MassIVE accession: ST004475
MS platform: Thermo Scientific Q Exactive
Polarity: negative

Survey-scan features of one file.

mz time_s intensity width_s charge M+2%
83.001 195 6.8e4 11 - -
120.987 195 4.6e4 10 - -
235.082 195 4.6e4 8 - -
121.972 195 4.2e4 9 - -
113.989 195 3.3e4 102 - -
166.994 195 3.1e4 113 - -
161.046 196 2.6e5 55 - -
238.039 196 1.7e5 9 - -
158.009 196 6.1e4 23 - -
402.359 196 4.7e4 46 - -
83.050 196 3.4e4 8 - -
281.249 197 8.8e4 110 - -
76.970 197 7.6e4 11 - -
242.078 197 5.2e4 20 - -
85.029 197 3.4e5 51 - -
265.083 197 1.0e5 13 - -
194.906 197 7.3e4 25 - -
225.027 198 1.9e5 17 1 -
78.919 198 4.4e4 29 - -
430.390 198 9.0e4 48 - -
210.008 198 4.7e4 9 - -
154.982 198 3.7e4 12 - -
109.041 199 1.2e5 180 - -
246.005 199 8.2e4 15 - -
142.999 199 5.7e4 28 - -
83.001 199 5.6e4 8 - -
245.139 199 3.4e4 26 - -
211.134 200 5.5e4 89 - -
298.156 200 4.3e4 42 - -
163.076 200 3.3e4 140 - -
256.236 200 2.4e5 114 - -
213.186 200 4.9e4 46 - -
313.165 200 3.4e4 33 - -
119.947 200 3.3e4 26 - -
176.984 200 3.3e4 33 - -
325.184 201 3.6e5 52 - -
226.019 201 1.3e5 15 - -
226.075 201 1.1e5 20 - -
132.094 201 1.1e5 32 - -
213.094 201 5.1e4 30 - -
